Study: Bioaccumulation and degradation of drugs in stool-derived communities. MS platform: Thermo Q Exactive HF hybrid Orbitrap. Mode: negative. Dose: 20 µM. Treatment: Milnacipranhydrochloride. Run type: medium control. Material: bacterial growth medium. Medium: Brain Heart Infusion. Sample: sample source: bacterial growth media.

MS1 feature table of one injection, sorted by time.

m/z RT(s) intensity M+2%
182.388 47 1.8e5 -
183.780 47 1.8e5 -
293.055 47 1.7e5 -
213.124 47 1.5e5 -
434.198 47 1.4e5 -
329.013 48 6.8e5 -
255.135 48 6.0e5 -
153.041 48 5.6e5 -
362.141 48 4.3e5 -
317.125 48 3.1e5 -
240.088 48 2.9e5 -
467.097 48 2.3e5 -
214.072 48 2.1e5 -
80.964 48 2.1e5 -
245.049 48 1.8e5 -
221.056 48 1.7e5 -
354.081 48 1.6e5 -
239.104 48 1.5e5 -
196.061 48 1.5e6 -
309.101 48 1.4e6 -
389.154 48 1.0e6 -
376.157 48 9.8e5 -
374.144 48 8.2e5 -
201.088 48 6.6e5 -
232.119 48 6.1e5 -
219.059 48 6.0e5 -
197.056 48 4.5e5 -
366.166 48 4.3e5 -
156.030 48 4.2e5 -
189.040 48 3.7e5 -
208.061 48 3.7e5 -
325.141 48 3.5e5 -
246.078 48 3.2e5 -
154.050 48 3.1e5 -
184.080 48 2.9e5 -
370.016 48 2.8e5 -
441.168 48 2.7e5 -
134.864 48 1.9e5 -
189.096 48 1.7e5 -
345.135 48 1.5e5 -
281.115 48 1.4e5 -
315.156 48 1.4e5 -
188.002 48 1.3e5 -
301.141 49 1.1e6 -
115.039 49 1.1e6 -
251.070 49 7.4e5 -
233.012 49 3.4e5 -
509.210 49 3.1e5 -
324.010 49 3.1e5 -
127.000 49 2.9e5 -
311.125 49 2.7e5 -
283.007 49 2.7e5 -
157.050 49 2.6e5 -
420.182 49 2.5e5 -
171.029 49 2.5e5 -
491.252 49 2.2e5 -
229.083 49 2.2e5 -
127.004 49 1.9e5 -
187.061 49 1.8e5 -
133.991 49 1.5e5 -
376.191 49 1.5e5 -
282.019 49 1.4e5 -
538.293 49 1.3e5 -
457.068 49 1.3e5 -
371.125 49 1.3e5 -
241.041 49 1.3e5 -
152.071 49 1.3e5 -
151.006 49 9.1e5 -
331.156 49 6.3e5 -
295.110 49 6.0e5 -
145.050 49 3.1e5 -
227.089 49 2.9e5 -
266.115 49 2.6e5 -
413.209 49 2.1e5 -
394.199 49 2.0e5 -
196.098 49 1.9e5 -
439.256 49 1.9e5 -
427.225 49 1.8e5 -
228.087 49 1.7e5 -
179.034 49 1.5e5 -
317.007 49 1.4e5 -
363.146 49 1.3e5 -
480.172 49 1.1e6 -
243.135 49 9.5e5 -
112.016 49 5.5e5 -
328.157 49 4.9e5 -
424.225 49 3.2e5 -
148.043 49 3.0e5 -
372.183 49 2.7e5 -
269.151 49 2.6e5 -
410.210 49 2.4e5 -
169.017 49 2.2e5 -
212.056 49 1.7e5 -
316.119 49 1.6e5 -
258.135 49 1.5e5 -
234.044 49 1.3e5 -
172.991 49 1.3e5 -
371.016 49 1.3e5 -
216.088 50 1.5e6 -
84.950 50 9.8e5 -
